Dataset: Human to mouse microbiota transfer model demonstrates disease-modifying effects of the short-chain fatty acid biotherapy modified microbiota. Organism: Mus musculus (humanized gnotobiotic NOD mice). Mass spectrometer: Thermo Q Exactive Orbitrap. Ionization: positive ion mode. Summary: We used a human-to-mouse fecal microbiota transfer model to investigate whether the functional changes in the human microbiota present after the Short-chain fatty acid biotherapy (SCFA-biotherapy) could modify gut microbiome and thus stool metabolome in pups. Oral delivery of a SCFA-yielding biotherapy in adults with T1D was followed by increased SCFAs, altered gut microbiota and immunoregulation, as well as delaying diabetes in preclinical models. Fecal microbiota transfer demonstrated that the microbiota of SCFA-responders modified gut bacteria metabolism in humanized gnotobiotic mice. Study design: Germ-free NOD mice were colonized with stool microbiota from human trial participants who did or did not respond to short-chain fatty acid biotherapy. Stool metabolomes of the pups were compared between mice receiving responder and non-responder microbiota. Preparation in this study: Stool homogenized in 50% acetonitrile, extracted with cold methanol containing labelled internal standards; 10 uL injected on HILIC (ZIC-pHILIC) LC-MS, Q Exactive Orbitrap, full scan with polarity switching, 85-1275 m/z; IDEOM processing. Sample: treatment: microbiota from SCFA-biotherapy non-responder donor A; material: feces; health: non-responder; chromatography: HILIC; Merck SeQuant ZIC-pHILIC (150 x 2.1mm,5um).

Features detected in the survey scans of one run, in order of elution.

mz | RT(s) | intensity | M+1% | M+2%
266.1873 | 615 | 1.2e6 | - | -
223.1082 | 615 | 1.2e6 | - | -
382.1702 | 615 | 1.1e6 | - | -
357.2139 | 615 | 8.8e5 | - | -
222.0879 | 615 | 2.2e6 | - | -
369.2021 | 615 | 1.2e6 | - | -
182.0454 | 615 | 1.1e6 | - | -
110.0603 | 615 | 1.0e6 | - | -
383.1457 | 615 | 9.8e5 | - | -
386.1447 | 615 | 9.0e5 | - | -
541.3395 | 616 | 3.3e6 | - | -
406.1824 | 616 | 3.0e6 | 41 | -
247.0800 | 616 | 2.3e6 | - | -
250.0808 | 616 | 1.8e6 | - | -
381.1661 | 616 | 1.7e6 | - | -
226.1188 | 616 | 1.7e6 | - | -
455.1900 | 616 | 1.5e6 | - | -
188.1287 | 616 | 1.3e6 | - | -
411.1883 | 616 | 1.2e6 | - | -
291.1196 | 616 | 9.2e5 | - | -
223.0718 | 617 | 3.4e6 | - | -
491.2514 | 617 | 3.2e6 | 39 | -
375.1766 | 617 | 2.4e6 | - | -
199.0718 | 617 | 2.2e6 | - | -
216.1344 | 617 | 1.2e6 | - | -
367.1494 | 617 | 1.2e6 | - | -
364.1597 | 617 | 1.1e6 | - | -
310.1766 | 617 | 9.3e5 | - | -
206.0454 | 617 | 8.9e5 | - | -
309.1449 | 618 | 3.4e6 | 29 | -
314.1592 | 618 | 2.4e6 | - | -
401.1672 | 618 | 9.2e5 | - | -
291.1556 | 618 | 8.9e5 | - | -
115.0868 | 619 | 3.7e6 | - | -
321.1067 | 619 | 1.2e6 | - | -
385.1621 | 619 | 9.6e5 | - | -
214.0709 | 620 | 3.2e6 | - | -
218.0487 | 620 | 1.9e6 | - | -
218.0929 | 620 | 1.5e6 | - | -
330.1540 | 620 | 1.0e6 | - | -
212.1040 | 621 | 3.0e6 | - | -
398.1445 | 621 | 2.0e6 | - | -
328.1535 | 621 | 1.4e6 | - | -
172.0609 | 621 | 1.2e6 | - | -
392.1834 | 621 | 9.8e5 | - | -
196.0045 | 622 | 2.3e6 | - | -
387.1919 | 622 | 9.9e5 | - | -
155.0455 | 623 | 1.3e6 | - | -
225.1126 | 624 | 1.7e6 | - | -
229.0689 | 624 | 1.5e6 | - | -
266.1753 | 624 | 1.3e6 | - | -
138.0188 | 624 | 1.3e6 | - | -
328.1015 | 624 | 8.8e5 | - | -
167.5995 | 625 | 3.7e6 | 31 | -
181.0976 | 625 | 2.1e6 | - | -
334.1925 | 625 | 2.1e6 | - | -
306.1814 | 625 | 2.1e6 | - | -
157.0612 | 625 | 1.5e6 | - | -
305.1164 | 625 | 1.2e6 | - | -
350.1438 | 625 | 1.0e6 | - | -
210.1240 | 625 | 8.9e5 | - | -
323.1233 | 625 | 3.1e6 | - | -
294.0959 | 625 | 1.9e6 | - | -
159.0657 | 625 | 1.3e6 | - | -
165.0762 | 625 | 1.3e6 | - | -
179.1071 | 625 | 1.1e6 | - | -
239.1142 | 626 | 1.8e6 | - | -
551.1595 | 626 | 1.8e6 | - | -
173.0925 | 626 | 1.7e6 | - | -
257.1251 | 626 | 1.1e6 | - | -
327.1191 | 626 | 9.6e5 | - | -
291.1342 | 626 | 9.1e5 | - | -
322.1405 | 627 | 1.5e6 | - | -
180.0660 | 627 | 1.0e6 | - | -
132.1132 | 627 | 9.0e5 | - | -
130.0501 | 628 | 3.1e6 | - | -
265.0823 | 628 | 1.7e6 | - | -
132.0658 | 628 | 1.5e6 | - | -
152.0710 | 628 | 1.5e6 | - | -
373.1774 | 628 | 1.3e6 | - | -
769.1606 | 628 | 1.2e6 | - | -
282.1460 | 628 | 1.1e6 | - | -
401.1667 | 628 | 1.1e6 | - | -
145.1056 | 628 | 1.0e6 | - | -
221.1216 | 628 | 9.7e5 | - | -
243.6559 | 629 | 4.3e6 | - | -
188.1035 | 629 | 3.6e6 | - | -
452.2142 | 629 | 2.0e6 | - | -
221.0927 | 629 | 1.8e6 | - | -
289.1185 | 629 | 1.7e6 | - | -
375.2030 | 629 | 1.3e6 | - | -
312.1569 | 629 | 1.3e6 | - | -
138.1160 | 629 | 9.9e5 | - | -
420.1853 | 629 | 9.7e5 | - | -
326.1834 | 630 | 2.1e6 | - | -
92.1103 | 630 | 2.0e6 | - | -
179.0820 | 630 | 8.9e5 | - | -
486.3044 | 631 | 2.4e6 | - | -
388.1481 | 631 | 1.8e6 | - | -
356.1473 | 631 | 1.3e6 | - | -
358.1121 | 631 | 1.0e6 | - | -
1062.6908 | 631 | 9.7e5 | - | -
205.0906 | 632 | 3.0e6 | 24 | -
370.1619 | 632 | 2.0e6 | - | -
248.1496 | 632 | 1.4e6 | - | -
350.1234 | 632 | 1.2e6 | - | -
165.1026 | 632 | 1.2e6 | - | -
132.0843 | 632 | 1.0e6 | - | -
187.0800 | 633 | 2.7e6 | - | -
314.1375 | 633 | 2.4e6 | - | -
236.1033 | 633 | 2.2e6 | - | -
273.1176 | 633 | 1.8e6 | - | -
399.2084 | 633 | 1.5e6 | - | -
182.0680 | 633 | 1.4e6 | - | -
225.0875 | 633 | 1.2e6 | - | -
279.1087 | 633 | 1.0e6 | - | -
347.0952 | 634 | 3.1e6 | - | -
425.2401 | 634 | 1.3e6 | - | -
215.1395 | 634 | 1.2e6 | - | -
361.1614 | 634 | 1.2e6 | - | -
209.0924 | 634 | 1.1e6 | - | -
239.1040 | 635 | 2.8e6 | - | -
197.0927 | 635 | 2.5e6 | - | -
132.1205 | 635 | 9.9e5 | - | -
295.1283 | 635 | 4.7e6 | - | -
359.1576 | 635 | 4.2e6 | - | -
335.1808 | 635 | 2.0e6 | - | -
203.0557 | 635 | 1.4e6 | - | -
385.1610 | 635 | 1.0e6 | - | -
287.1604 | 635 | 9.6e5 | - | -
400.1575 | 635 | 9.2e5 | - | -
206.0818 | 635 | 9.0e5 | - | -
255.1181 | 636 | 4.6e6 | - | -
228.0508 | 636 | 4.2e6 | - | -
235.1023 | 636 | 1.7e6 | - | -
220.0831 | 636 | 1.4e6 | - | -
352.1515 | 636 | 1.4e6 | - | -
340.1581 | 636 | 1.3e6 | - | -
386.1447 | 636 | 9.4e5 | - | -
156.0770 | 637 | 3.1e6 | - | -
438.2438 | 637 | 1.5e6 | - | -
320.1342 | 637 | 1.4e6 | - | -
164.0711 | 637 | 1.2e6 | - | -
196.6008 | 637 | 9.7e5 | - | -
416.1553 | 637 | 8.7e5 | - | -
146.0814 | 638 | 3.9e6 | - | -
231.0977 | 638 | 2.6e6 | - | -
325.1759 | 638 | 2.2e6 | - | -
116.0708 | 638 | 1.4e6 | - | -
211.0918 | 638 | 1.3e6 | - | -
410.1671 | 638 | 1.2e6 | - | -
170.0928 | 638 | 8.8e5 | - | -
233.1005 | 639 | 3.9e6 | - | -
299.2446 | 639 | 3.1e6 | - | -
355.2230 | 639 | 2.2e6 | - | -
337.1444 | 639 | 2.0e6 | - | -
354.1671 | 639 | 1.5e6 | - | -
199.1083 | 639 | 1.0e6 | - | -
300.1439 | 640 | 2.4e6 | - | -
243.1344 | 640 | 2.1e6 | - | -
346.1766 | 640 | 1.5e6 | - | -
195.0883 | 640 | 1.2e6 | - | -
434.1661 | 640 | 9.9e5 | - | -
175.1084 | 640 | 9.0e5 | - | -
298.1491 | 641 | 4.5e6 | - | -
256.1408 | 641 | 3.3e6 | - | -
211.1181 | 641 | 3.0e6 | - | -
206.0665 | 641 | 1.9e6 | - | -
406.2086 | 641 | 1.3e6 | - | -
186.0872 | 641 | 1.2e6 | - | -
318.1181 | 641 | 1.1e6 | - | -
247.0807 | 641 | 9.1e5 | - | -
214.0814 | 641 | 8.9e5 | - | -
246.1453 | 642 | 2.7e6 | - | -
349.1108 | 642 | 2.1e6 | - | -
192.0662 | 642 | 1.4e6 | - | -
392.1563 | 642 | 1.3e6 | - | -
266.1137 | 642 | 1.2e6 | - | -
129.0549 | 642 | 1.1e6 | - | -
202.0717 | 642 | 9.3e5 | - | -
228.1794 | 642 | 8.9e5 | - | -
193.1423 | 643 | 1.5e6 | - | -
414.1391 | 643 | 1.4e6 | - | -
250.1438 | 643 | 1.1e6 | - | -
597.1468 | 643 | 9.4e5 | - | -
208.0975 | 644 | 2.9e6 | - | -
329.1337 | 644 | 2.2e6 | - | -
240.0982 | 644 | 2.0e6 | - | -
211.0701 | 644 | 1.4e6 | - | -
352.1870 | 644 | 1.4e6 | - | -
207.0661 | 644 | 1.3e6 | - | -
302.1217 | 644 | 1.2e6 | - | -
351.1552 | 644 | 1.2e6 | - | -
354.1177 | 644 | 1.1e6 | - | -
208.0818 | 645 | 4.2e6 | - | -
186.1131 | 645 | 2.3e6 | - | -
305.1346 | 645 | 1.0e6 | - | -
380.1829 | 645 | 1.0e6 | - | -
235.0817 | 645 | 9.7e5 | - | -
144.0659 | 645 | 4.7e6 | - | -
181.0590 | 645 | 2.7e6 | - | -
232.0819 | 645 | 2.4e6 | - | -
201.0876 | 645 | 2.1e6 | - | -
208.0342 | 645 | 2.0e6 | - | -
314.1224 | 645 | 2.0e6 | - | -
239.1135 | 645 | 1.7e6 | - | -
144.0446 | 645 | 1.5e6 | - | -
332.1339 | 645 | 1.4e6 | - | -
227.1395 | 646 | 4.0e6 | - | -
254.1386 | 646 | 3.0e6 | - | -
194.1032 | 646 | 2.6e6 | - | -
368.1331 | 646 | 2.6e6 | - | -
146.0716 | 646 | 2.3e6 | - | -
340.1241 | 646 | 1.2e6 | - | -
271.0692 | 646 | 1.0e6 | - | -
148.0608 | 646 | 9.3e5 | - | -
280.1403 | 647 | 3.4e6 | - | -
262.0922 | 647 | 2.9e6 | - | -
196.0720 | 647 | 2.3e6 | - | -
220.1085 | 647 | 2.2e6 | - | -
390.2030 | 647 | 1.9e6 | - | -
379.1809 | 647 | 1.6e6 | - | -
298.0907 | 647 | 1.5e6 | - | -
190.0984 | 647 | 1.4e6 | - | -
217.1080 | 647 | 1.3e6 | - | -
437.1563 | 647 | 1.2e6 | - | -
147.0655 | 647 | 1.1e6 | - | -
413.1550 | 647 | 1.0e6 | - | -
214.1192 | 648 | 3.4e6 | - | -
217.0985 | 648 | 3.0e6 | - | -
333.1155 | 648 | 2.0e6 | - | -
234.0879 | 648 | 1.7e6 | - | -
383.1813 | 648 | 1.2e6 | - | -
116.0495 | 648 | 1.2e6 | - | -
352.1520 | 648 | 1.2e6 | - | -
348.1559 | 648 | 1.1e6 | - | -
397.1610 | 648 | 1.1e6 | - | -
404.1527 | 648 | 1.0e6 | - | -
335.1451 | 648 | 1.0e6 | - | -
258.1456 | 648 | 9.6e5 | - | -
208.0404 | 649 | 4.2e6 | - | -
300.1201 | 649 | 3.1e6 | - | -
373.1605 | 649 | 2.2e6 | - | -
233.1133 | 649 | 1.9e6 | - | -
134.0603 | 649 | 1.7e6 | - | -
385.1607 | 649 | 1.3e6 | - | -
166.0924 | 649 | 1.1e6 | - | -
237.1240 | 649 | 1.1e6 | - | -
330.1680 | 649 | 1.0e6 | - | -
252.0247 | 650 | 4.0e6 | - | -
498.1242 | 650 | 2.4e6 | - | -
208.0877 | 650 | 2.4e6 | - | -
246.0167 | 650 | 1.3e6 | - | -
508.1441 | 650 | 1.2e6 | - | -
364.1862 | 650 | 1.0e6 | - | -
282.0962 | 650 | 9.1e5 | - | -
187.0584 | 651 | 1.9e6 | - | -
208.0284 | 651 | 1.8e6 | - | -
278.1127 | 651 | 1.6e6 | - | -
244.1550 | 651 | 1.5e6 | - | -
417.2023 | 651 | 1.4e6 | - | -
249.1093 | 651 | 1.1e6 | - | -
148.0395 | 651 | 9.9e5 | - | -
227.1283 | 652 | 2.7e6 | - | -
349.1519 | 652 | 2.1e6 | - | -
217.0902 | 652 | 1.4e6 | - | -
272.0740 | 652 | 9.2e5 | - | -
156.0407 | 653 | 1.4e6 | - | -
252.1599 | 653 | 1.2e6 | - | -
559.1519 | 653 | 1.2e6 | - | -
138.0436 | 653 | 1.1e6 | - | -
284.1616 | 653 | 1.0e6 | - | -
218.1391 | 653 | 1.0e6 | - | -
288.1433 | 654 | 3.1e6 | - | -
271.0812 | 654 | 1.6e6 | - | -
361.1658 | 654 | 1.5e6 | - | -
324.1108 | 654 | 1.5e6 | - | -
310.0912 | 654 | 1.2e6 | - | -
310.1500 | 654 | 1.1e6 | - | -
383.1442 | 654 | 9.1e5 | - | -
346.1125 | 654 | 8.7e5 | - | -
280.1657 | 655 | 3.4e6 | - | -
265.1185 | 655 | 2.5e6 | - | -
477.2357 | 655 | 2.1e6 | - | -
413.2405 | 655 | 1.5e6 | - | -
326.1241 | 655 | 1.3e6 | - | -
353.1343 | 655 | 1.2e6 | - | -
299.1597 | 655 | 1.1e6 | - | -
301.1206 | 655 | 1.1e6 | - | -
266.1602 | 655 | 1.0e6 | - | -
334.1762 | 655 | 4.2e6 | - | -
196.1085 | 655 | 3.8e6 | - | -
202.1190 | 655 | 2.9e6 | - | -
260.1022 | 655 | 2.1e6 | - | -
290.0868 | 656 | 1.4e6 | - | -
365.1346 | 656 | 1.2e6 | - | -
305.1495 | 657 | 1.9e6 | - | -
266.0890 | 657 | 1.7e6 | - | -
219.1063 | 657 | 1.4e6 | - | -
430.1762 | 657 | 1.0e6 | - | -
402.1873 | 657 | 9.8e5 | - | -
225.0986 | 658 | 4.1e6 | - | -
275.1437 | 658 | 3.3e6 | - | -
175.0719 | 658 | 1.7e6 | - | -
421.1592 | 658 | 1.5e6 | - | -
172.0722 | 658 | 1.2e6 | - | -
367.1498 | 658 | 1.2e6 | - | -
406.1711 | 659 | 1.3e6 | - | -
456.2123 | 659 | 1.2e6 | - | -
142.0502 | 659 | 1.2e6 | - | -
335.1805 | 659 | 1.1e6 | - | -
431.2511 | 659 | 1.1e6 | - | -
218.1134 | 659 | 9.5e5 | - | -
213.0874 | 660 | 4.0e6 | - | -
176.1286 | 660 | 4.0e6 | - | -
342.1550 | 660 | 2.3e6 | - | -
289.1122 | 660 | 1.9e6 | - | -
225.1236 | 660 | 1.4e6 | - | -
179.1072 | 660 | 1.3e6 | - | -
223.0949 | 660 | 1.0e6 | - | -
291.1556 | 660 | 9.0e5 | - | -
225.1123 | 661 | 1.9e6 | - | -
278.1501 | 661 | 1.2e6 | - | -
332.1492 | 661 | 1.0e6 | - | -
399.1756 | 662 | 3.4e6 | - | -
214.1080 | 662 | 3.2e6 | 22 | -
331.1005 | 662 | 2.5e6 | - | -
265.1052 | 662 | 2.4e6 | - | -
297.1811 | 662 | 1.7e6 | - | -
92.1103 | 662 | 1.4e6 | - | -
350.1438 | 662 | 1.2e6 | - | -
100.0758 | 662 | 1.1e6 | - | -
210.0767 | 663 | 4.5e6 | - | -
211.1061 | 663 | 3.9e6 | - | -
86.0965 | 663 | 2.8e6 | - | -
243.1229 | 663 | 2.4e6 | - | -
371.1815 | 663 | 2.1e6 | - | -
148.0608 | 663 | 1.7e6 | - | -
362.1568 | 663 | 1.7e6 | - | -
376.1947 | 663 | 1.5e6 | - | -
469.2669 | 663 | 1.2e6 | - | -
322.1492 | 663 | 9.1e5 | - | -
263.0894 | 663 | 8.8e5 | - | -
242.1389 | 663 | 8.7e5 | - | -
178.0718 | 664 | 3.2e6 | - | -
271.1288 | 664 | 2.9e6 | - | -
231.0858 | 664 | 1.2e6 | - | -
384.1873 | 664 | 1.2e6 | - | -
227.1137 | 664 | 8.9e5 | - | -
278.0891 | 665 | 4.2e6 | - | -
152.0709 | 665 | 1.9e6 | - | -
315.1560 | 665 | 1.5e6 | - | -
159.0635 | 665 | 9.7e5 | - | -
200.0542 | 665 | 9.6e5 | - | -
183.0747 | 665 | 3.5e6 | - | -
178.1079 | 665 | 2.4e6 | - | -
311.1604 | 665 | 1.6e6 | - | -
304.1032 | 665 | 9.2e5 | - | -
299.1729 | 666 | 1.7e6 | - | -
344.1331 | 666 | 1.5e6 | - | -
180.1161 | 666 | 1.5e6 | - | -
411.1874 | 666 | 1.4e6 | - | -
236.0671 | 667 | 1.8e6 | - | -
203.1396 | 667 | 1.3e6 | - | -
252.0868 | 668 | 3.0e6 | - | -
292.1656 | 668 | 2.3e6 | - | -
238.0825 | 668 | 1.9e6 | - | -
392.1672 | 668 | 1.7e6 | - | -
245.1864 | 668 | 1.6e6 | - | -
334.0924 | 668 | 1.6e6 | - | -
150.0898 | 668 | 1.2e6 | - | -
316.1521 | 668 | 9.8e5 | - | -
361.1623 | 668 | 9.2e5 | - | -
273.1081 | 669 | 4.5e6 | - | -
236.0925 | 669 | 4.4e6 | 17 | -
325.1385 | 669 | 2.9e6 | - | -
187.0718 | 669 | 2.8e6 | - | -
243.0980 | 669 | 2.1e6 | - | -
289.0914 | 669 | 2.0e6 | - | -
328.1391 | 669 | 1.2e6 | - | -
372.1805 | 669 | 1.2e6 | - | -
287.1610 | 669 | 1.0e6 | - | -
246.1092 | 670 | 1.5e6 | - | -
300.1062 | 670 | 1.4e6 | - | -
359.1440 | 670 | 1.4e6 | - | -
329.1711 | 670 | 1.1e6 | - | -
209.0925 | 670 | 1.1e6 | - | -
339.1690 | 670 | 1.0e6 | - | -
363.1564 | 670 | 9.9e5 | - | -
237.0868 | 670 | 9.6e5 | - | -
385.1606 | 670 | 9.6e5 | - | -
170.0929 | 670 | 9.2e5 | - | -
191.0490 | 671 | 1.5e6 | - | -
367.1536 | 671 | 1.2e6 | - | -
344.1486 | 671 | 1.1e6 | - | -
226.0152 | 671 | 9.7e5 | - | -
439.2559 | 672 | 2.5e6 | - | -
259.0800 | 672 | 1.9e6 | - | -
322.1759 | 672 | 1.7e6 | - | -
337.1604 | 672 | 9.5e5 | - | -
